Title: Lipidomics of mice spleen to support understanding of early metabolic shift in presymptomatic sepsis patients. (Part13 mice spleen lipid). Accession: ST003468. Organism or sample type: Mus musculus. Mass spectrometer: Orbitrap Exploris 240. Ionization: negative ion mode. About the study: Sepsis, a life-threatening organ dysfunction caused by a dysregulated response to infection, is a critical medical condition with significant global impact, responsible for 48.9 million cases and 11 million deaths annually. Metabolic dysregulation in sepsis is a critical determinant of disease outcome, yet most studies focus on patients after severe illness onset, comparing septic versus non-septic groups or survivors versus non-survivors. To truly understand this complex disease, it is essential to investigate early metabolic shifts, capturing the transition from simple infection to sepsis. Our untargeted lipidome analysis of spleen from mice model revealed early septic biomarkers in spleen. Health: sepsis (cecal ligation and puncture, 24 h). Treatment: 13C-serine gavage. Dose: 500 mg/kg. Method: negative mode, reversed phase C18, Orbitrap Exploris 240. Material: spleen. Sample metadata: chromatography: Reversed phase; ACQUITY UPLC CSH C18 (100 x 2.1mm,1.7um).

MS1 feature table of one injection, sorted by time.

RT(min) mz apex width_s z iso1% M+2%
3.11 493.242 3.3e5 5 1 24 -
3.11 486.159 3.0e5 3 - - -
3.11 505.172 2.1e5 2 - - -
3.11 480.171 1.9e5 3 - - -
3.11 571.111 1.8e5 3 1 53 52
3.12 655.068 1.1e6 3 1 58 48
3.12 492.194 6.4e5 8 1 24 -
3.12 225.025 2.5e5 4 - - -
3.14 717.105 4.4e5 5 1 69 64
3.14 632.181 4.2e5 6 1 29 -
3.14 700.168 4.1e5 5 1 36 -
3.14 772.454 3.7e5 3 1 39 -
3.14 372.901 2.8e5 23 - - -
3.14 248.900 2.6e5 6 - - -
3.14 1081.904 2.6e5 3 1 50 -
3.14 249.978 2.4e5 18 - - -
3.14 807.576 2.3e5 4 - - -
3.14 768.156 2.0e5 5 1 42 -
3.14 508.876 2.0e5 24 - - -
3.14 603.228 1.8e5 5 1 48 -
3.16 421.226 1.5e6 5 1 23 4
3.16 339.200 1.2e6 4 1 19 -
3.16 297.153 8.9e5 4 1 19 -
3.16 791.582 8.0e5 3 1 46 18
3.16 502.223 8.0e5 5 1 29 -
3.16 457.226 6.6e5 5 1 38 -
3.16 265.148 6.4e5 4 1 10 -
3.16 281.249 5.6e5 3 - - -
3.16 731.065 5.4e5 4 1 71 56
3.16 277.184 5.2e5 5 1 15 -
3.16 403.306 5.2e5 3 1 28 -
3.16 291.200 4.3e5 4 1 15 -
3.16 843.489 4.3e5 4 1 46 43
3.16 841.489 3.7e5 4 1 76 -
3.16 440.888 3.7e5 24 1 10 -
3.16 293.179 3.5e5 4 - - -
3.16 309.174 3.2e5 4 - - -
3.16 305.216 3.2e5 4 1 17 -
3.16 840.489 3.0e5 3 - - -
3.16 1470.181 2.8e5 3 1 90 37
3.16 739.566 2.6e5 4 1 51 -
3.16 353.200 2.1e5 5 - - -
3.16 837.489 2.0e5 3 - - -
3.16 790.586 2.0e5 3 - - -
3.16 337.205 1.7e5 5 - - -
3.16 310.870 1.7e5 6 - - -
3.16 343.994 1.7e5 7 - - -
3.17 808.572 1.1e6 5 1 45 14
3.17 445.275 3.4e5 6 1 26 -
3.17 570.211 3.4e5 7 1 32 -
3.17 523.252 3.0e5 7 1 30 -
3.17 457.298 2.8e5 6 1 29 -
3.17 378.918 2.4e5 7 - - -
3.17 781.556 2.3e5 4 1 60 35
3.17 381.174 2.2e5 4 1 24 -
3.17 625.166 1.8e5 4 1 50 -
3.18 288.936 4.1e5 9 - - -
3.18 541.257 2.6e5 6 1 35 -
3.19 371.066 6.3e5 5 1 25 16
3.19 299.026 5.5e5 5 1 19 14
3.19 597.078 4.9e5 3 - - -
3.19 598.080 3.2e5 3 - - -
3.19 235.926 3.1e5 30 - - -
3.19 599.080 2.3e5 3 1 40 -
3.19 519.104 2.3e5 4 - - -
3.19 531.346 1.8e5 3 - - -
3.19 861.457 1.8e5 4 - - -
3.20 494.191 1.8e5 5 1 35 -
3.21 522.135 6.0e5 3 1 27 -
3.21 486.159 2.9e5 3 - - -
3.21 631.078 2.9e5 3 - - -
3.21 785.093 2.5e5 3 - - -
3.21 645.132 2.5e5 3 - - -
3.21 710.095 1.9e5 3 - - -
3.21 505.172 1.9e5 3 - - -
3.21 543.145 1.8e5 3 - - -
3.21 480.170 1.8e5 3 - - -
3.21 215.868 1.7e5 3 - - -
3.22 493.242 3.5e5 5 - - -
3.22 221.025 2.8e5 5 - - -
3.22 757.075 2.4e5 3 - - -
3.22 541.148 2.2e5 3 - - -
3.22 299.002 2.2e5 3 - - -
3.22 205.840 1.8e5 3 - - -
3.23 670.117 3.0e5 7 - - -
3.24 737.992 1.4e6 3 1 37 -
3.24 1224.273 9.9e5 3 1 76 53
3.24 567.088 9.8e5 4 1 51 30
3.24 684.060 7.9e5 4 1 41 -
3.24 1223.272 6.9e5 3 - - -
3.24 676.028 6.6e5 4 1 35 -
3.24 463.095 6.2e5 5 1 47 -
3.24 699.108 4.2e5 3 - - -
3.24 593.122 4.1e5 4 - - -
3.24 594.122 2.9e5 3 - - -
3.25 735.994 1.2e6 3 1 52 -
3.25 625.031 3.9e5 4 1 63 -
3.25 1203.184 2.6e5 3 - - -
3.25 589.070 2.1e5 3 - - -
3.25 731.037 2.0e5 3 - - -
3.26 598.130 1.3e6 5 1 38 28
3.26 1124.188 1.2e6 3 1 92 109
3.26 203.087 1.0e6 4 - - -
3.26 685.003 5.8e5 3 1 33 -
3.26 203.074 5.7e5 3 - - -
3.26 683.005 5.0e5 4 1 57 -
3.26 623.108 4.8e5 5 1 57 70
3.26 1200.191 4.8e5 3 1 76 -
3.26 678.062 3.2e5 5 1 52 -
3.26 618.057 3.0e5 5 - - -
3.26 702.085 2.9e5 3 - - -
3.26 463.114 2.5e5 5 - - -
3.26 201.071 2.4e5 5 - - -
3.26 637.131 1.9e5 3 - - -
3.26 1198.206 1.8e5 4 1 66 -
3.26 377.272 1.7e5 13 - - -
3.28 607.137 9.1e5 4 1 55 39
3.28 668.032 7.0e5 5 1 54 -
3.28 491.090 6.4e5 5 1 37 -
3.28 693.034 6.3e5 5 1 53 53
3.28 720.010 6.0e5 4 1 57 79
3.28 658.004 4.1e5 4 1 51 -
3.28 701.085 2.8e5 4 - - -
3.28 719.091 2.4e5 3 - - -
3.28 513.072 2.4e5 4 - - -
3.28 606.140 2.1e5 4 - - -
3.28 619.057 2.1e5 3 - - -
3.28 732.037 1.9e5 3 - - -
3.28 829.133 1.7e5 7 - - -
3.29 649.130 1.1e6 4 1 54 -
3.29 730.039 4.0e5 5 - - -
3.29 627.029 3.1e5 5 - - -
3.29 848.058 2.4e5 3 1 73 -
3.29 831.132 1.7e5 3 - - -
3.30 645.131 2.0e5 4 1 51 -
3.30 830.134 1.8e5 2 - - -
3.30 739.012 1.8e5 3 - - -
3.31 736.017 5.1e5 5 1 57 -
3.31 746.045 4.3e5 5 1 58 77
3.31 861.086 1.8e5 3 - - -
3.32 745.117 4.0e5 5 1 75 55
3.32 655.067 1.9e5 4 - - -
3.33 731.066 1.1e6 3 1 68 59
3.33 256.955 4.4e5 12 - - -
3.33 255.822 1.7e5 9 - - -
3.34 641.107 7.0e5 3 1 62 39
3.34 219.845 6.0e5 10 - - -
3.34 210.950 5.5e5 12 - - -
3.34 821.116 4.7e5 4 1 79 66
3.34 221.842 3.7e5 10 - - -
3.34 935.108 3.2e5 5 1 77 72
3.34 803.105 2.9e5 3 1 73 57
3.35 671.099 1.2e6 3 1 60 48
3.35 785.092 1.1e6 4 1 63 -
3.35 805.992 4.2e5 3 1 68 77
3.35 707.076 3.1e5 4 1 68 81
3.35 299.002 2.2e5 25 - - -
3.36 787.067 5.5e5 4 1 79 61
3.36 797.961 5.0e5 4 1 53 46
3.36 795.963 4.3e5 4 1 63 -
3.36 681.081 2.1e5 5 - - -
3.38 341.049 2.6e5 10 - - -
3.38 215.868 2.5e5 9 - - -
3.38 217.865 1.9e5 12 - - -
3.42 640.036 4.4e5 3 1 53 61
3.43 621.111 1.4e6 3 1 43 29
3.43 630.007 4.8e5 3 1 51 90
3.44 744.047 9.3e5 3 1 66 -
3.44 734.020 8.5e5 2 - - -
3.44 581.140 6.6e5 4 1 42 -
3.44 645.130 2.0e5 3 - - -
3.45 297.047 3.5e5 4 - - -
3.45 201.071 2.6e5 3 - - -
3.45 755.073 2.2e5 3 - - -
3.45 774.971 2.1e5 4 - - -
3.46 203.087 9.9e5 3 - - -
3.46 593.122 9.4e5 4 - - -
3.46 589.070 8.4e5 3 1 43 29
3.46 594.123 6.6e5 4 1 39 -
3.46 683.134 4.3e5 3 1 53 -
3.46 1224.273 3.9e5 3 1 107 89
3.46 203.074 3.8e5 3 - - -
3.46 699.107 3.8e5 5 1 48 64
3.46 701.028 3.7e5 3 - - -
3.46 640.128 3.7e5 4 - - -
3.46 795.088 3.3e5 5 1 78 37
3.46 1206.260 3.1e5 3 1 67 -
3.46 696.149 3.0e5 3 - - -
3.46 771.111 2.9e5 5 1 72 59
3.46 741.153 2.7e5 3 - - -
3.46 796.009 2.7e5 4 - - -
3.46 449.043 2.7e5 3 - - -
3.46 798.006 2.7e5 4 1 44 -
3.46 702.026 2.7e5 4 - - -
3.46 1117.210 2.6e5 3 - - -
3.46 773.972 2.5e5 5 - - -
3.46 771.975 2.3e5 3 1 50 -
3.46 1116.212 2.3e5 3 - - -
3.46 1223.269 2.2e5 3 - - -
3.46 694.055 2.1e5 3 - - -
3.46 770.107 2.1e5 4 - - -
3.46 704.025 2.1e5 3 - - -
3.46 743.143 2.0e5 3 - - -
3.46 1274.190 1.9e5 3 - - -
3.46 816.009 1.7e5 5 1 64 -
3.47 759.004 8.9e5 5 1 58 85
3.47 769.032 5.0e5 5 1 48 42
3.47 641.106 4.7e5 3 1 51 29
3.47 595.098 4.3e5 4 - - -
3.47 639.127 3.6e5 4 - - -
3.47 670.116 3.6e5 5 - - -
3.47 703.024 2.8e5 4 - - -
3.47 777.084 2.7e5 4 1 69 40
3.47 1275.196 2.5e5 4 - - -
3.47 797.009 2.5e5 4 - - -
3.47 956.260 1.9e5 5 1 58 56
3.47 712.070 1.8e5 8 - - -
3.47 597.099 1.8e5 4 - - -
3.47 806.037 1.7e5 3 - - -
3.47 740.078 1.7e5 5 - - -
3.48 719.966 2.0e5 5 - - -
3.53 741.062 1.3e6 4 1 65 49
3.53 707.076 9.8e5 4 1 57 79
3.53 785.092 9.3e5 5 1 57 47
3.53 795.963 5.6e5 3 1 62 -
3.53 718.105 2.0e5 4 1 72 36
3.54 759.987 8.6e5 4 1 70 83
3.54 797.961 6.3e5 4 1 55 42
3.54 770.018 2.9e5 4 - - -
3.54 734.096 2.2e5 3 1 62 52
3.57 695.129 1.8e5 4 1 47 43
3.57 714.055 1.7e5 3 1 52 64
3.58 681.078 1.3e6 4 1 49 34
3.58 689.974 6.1e5 4 1 50 100
3.58 700.002 6.1e5 4 1 53 65
3.58 205.840 3.5e5 13 - - -
3.58 207.837 3.4e5 14 - - -
3.58 744.050 3.2e5 7 1 58 -
3.58 734.019 2.4e5 11 1 60 -
3.58 693.969 2.2e5 4 1 43 19
3.58 710.031 1.7e5 4 1 52 42
3.59 727.123 2.3e5 5 - - -
3.62 621.111 7.6e5 4 1 48 27
3.62 630.007 3.3e5 4 1 51 88
3.62 640.036 3.0e5 4 1 46 58
3.65 804.013 1.7e5 5 1 71 77
3.72 830.095 1.0e6 8 1 41 28
3.72 538.411 4.6e5 3 - - -
3.72 773.142 4.3e5 6 1 72 -
3.72 869.052 3.1e5 10 - - -
3.72 832.046 3.1e5 3 - - -
3.73 746.167 1.0e6 6 - - -
3.73 747.168 8.1e5 6 1 72 -
3.73 731.067 7.1e5 3 - - -
3.73 317.072 6.3e5 3 - - -
3.73 433.102 5.1e5 5 - - -
3.73 854.054 3.1e5 3 - - -
3.73 522.082 3.0e5 3 - - -
3.73 896.082 2.9e5 6 - - -
3.73 611.131 2.6e5 6 - - -
3.74 298.047 1.3e6 4 - - -
3.74 754.177 1.0e6 5 - - -
3.74 507.121 8.5e5 4 1 38 -
3.74 763.156 7.9e5 4 - - -
3.74 849.123 6.4e5 7 1 58 62
3.74 848.009 6.4e5 11 1 47 -
3.74 764.157 6.3e5 4 - - -
3.74 784.097 6.0e5 3 1 60 -
3.74 521.082 5.2e5 3 - - -
3.74 855.053 5.2e5 5 - - -
3.74 710.170 5.1e5 5 1 58 -
3.74 814.101 5.0e5 4 - - -
3.74 431.104 4.9e5 3 - - -
3.74 812.101 4.8e5 5 - - -
3.74 813.102 4.4e5 5 - - -
3.74 201.071 3.9e5 5 - - -
3.74 845.058 3.8e5 5 1 68 -
3.74 825.062 3.3e5 6 - - -
3.74 816.070 3.2e5 9 - - -
3.74 878.076 3.0e5 8 - - -
3.74 391.093 3.0e5 5 - - -
3.74 872.044 2.4e5 8 - - -
3.74 880.076 2.2e5 6 - - -
3.76 299.044 1.1e6 4 - - -
3.76 804.138 8.2e5 8 - - -
3.76 203.074 7.4e5 5 - - -
3.76 867.127 7.3e5 4 1 64 -
3.76 709.169 6.3e5 5 - - -
3.76 765.154 5.9e5 5 1 55 48
3.76 870.049 5.8e5 8 - - -
3.76 841.173 5.5e5 6 1 75 -
3.76 842.065 3.3e5 6 - - -
3.76 774.069 2.8e5 5 - - -
3.77 831.045 5.9e5 12 - - -
3.77 783.097 5.7e5 5 - - -
3.77 773.185 3.9e5 5 - - -
3.77 827.062 3.8e5 5 - - -
3.77 775.067 3.7e5 5 - - -
3.78 357.013 1.6e6 4 1 28 22
3.78 829.097 1.3e6 8 - - -
3.78 445.084 7.5e5 5 1 37 42
3.78 814.031 6.2e5 12 1 67 -
3.78 565.109 4.6e5 4 - - -
3.78 773.067 2.7e5 6 - - -
3.79 1347.243 3.0e5 3 1 126 66
3.80 443.247 1.0e6 4 1 32 9
3.80 645.130 9.3e5 4 1 58 72
3.80 1346.244 2.2e5 3 - - -
3.80 850.006 2.2e5 6 - - -
3.80 871.048 2.2e5 4 - - -
3.81 846.011 9.2e5 11 1 55 -
3.81 844.013 6.3e5 11 1 83 -
3.81 754.075 6.2e5 5 1 65 44
3.81 868.049 5.4e5 10 - - -
3.82 725.122 1.5e6 4 1 63 45
3.82 744.047 9.9e5 4 1 66 86
3.82 736.016 5.4e5 3 1 50 34
3.82 833.041 4.5e5 11 1 59 -
3.82 734.018 4.4e5 5 1 60 -
3.82 559.216 4.1e5 6 1 37 -
3.82 578.141 3.3e5 6 - - -
3.82 806.045 2.9e5 4 - - -
3.82 843.146 2.4e5 4 - - -
3.82 817.072 1.8e5 5 - - -
3.83 568.112 3.1e5 6 1 38 76
3.89 784.068 1.4e6 3 1 66 43
3.89 721.127 1.1e6 3 1 62 83
3.89 341.048 2.1e5 7 - - -
3.90 748.146 7.1e5 4 1 61 46
3.90 505.051 4.0e5 5 1 48 37
3.90 667.141 3.4e5 4 1 60 27
3.90 685.152 3.3e5 4 1 48 46
3.90 641.107 2.1e5 4 - - -
3.90 935.108 2.1e5 4 1 65 70
3.90 804.014 1.9e5 5 1 55 78
3.90 642.108 1.7e5 4 - - -
3.91 821.117 2.4e5 3 1 71 60
3.91 705.097 1.9e5 9 1 62 81
3.92 494.106 2.0e5 6 1 21 31
3.92 218.817 1.9e5 5 - - -
3.93 210.950 6.1e5 11 - - -
3.93 256.955 5.4e5 12 1 6 -
3.93 207.837 4.9e5 7 - - -
3.93 205.840 4.6e5 7 - - -
3.93 221.025 4.2e5 16 - - -
3.93 493.242 3.5e5 11 1 28 -
3.93 217.866 2.0e5 9 - - -
3.93 298.047 1.9e5 5 - - -
3.94 215.868 2.9e5 13 - - -
3.94 492.109 1.8e5 6 1 27 -
3.94 209.834 1.7e5 8 - - -
3.95 783.113 5.6e5 5 1 66 50
3.96 831.094 4.5e5 5 1 56 48
3.96 850.018 2.0e5 4 1 68 72
3.96 841.988 2.0e5 3 1 49 -
3.97 299.002 2.7e5 10 - - -
3.98 744.047 2.8e5 4 - - -
3.98 746.046 2.0e5 4 1 50 -
3.98 602.446 1.7e5 5 1 33 -
4.01 867.517 4.8e5 4 1 61 23
4.01 669.119 1.7e5 5 - - -
4.03 671.098 1.5e6 3 1 67 58
4.03 519.103 1.0e6 4 1 46 21
4.03 297.047 9.3e5 10 - - -
4.03 383.189 7.3e5 3 1 40 -
4.03 849.110 6.6e5 3 1 67 62
4.03 454.134 5.4e5 4 1 27 63
4.03 448.099 5.2e5 5 1 19 -
4.03 743.139 4.2e5 3 - - -
4.03 447.064 4.1e5 4 1 36 24
4.03 744.137 4.1e5 5 1 69 39
4.03 235.926 3.0e5 56 - - -
4.03 402.163 3.0e5 5 1 26 47
4.03 373.045 2.6e5 9 1 29 -
4.03 421.226 2.6e5 5 - - -
4.03 221.889 2.6e5 6 - - -
4.03 468.186 2.4e5 3 - - -
4.03 310.931 2.4e5 106 - - -
4.03 229.921 2.4e5 29 - - -
4.03 504.116 2.2e5 5 - - -
4.03 507.121 2.0e5 10 1 38 -
4.03 371.066 1.9e5 10 - - -
4.03 506.114 1.8e5 5 - - -
4.03 428.186 1.7e5 4 - - -
4.04 685.151 1.2e6 6 - - -
4.04 821.115 5.0e5 4 1 71 65
4.04 445.085 3.9e5 10 1 33 -
4.04 219.892 2.2e5 7 - - -
4.04 495.221 2.1e5 6 - - -
4.04 445.238 1.8e5 3 - - -
4.05 202.079 1.4e6 5 1 13 -
4.05 667.141 1.2e6 5 1 62 43
4.05 686.152 9.3e5 4 1 66 31
4.05 203.087 4.9e5 5 - - -
4.05 412.192 3.7e5 6 1 29 -
4.05 711.148 2.1e5 5 1 56 65
4.05 203.074 1.9e5 4 - - -
4.05 523.061 1.9e5 4 - - -
4.06 748.147 1.1e6 6 1 72 48
4.06 885.489 2.3e5 8 1 61 -
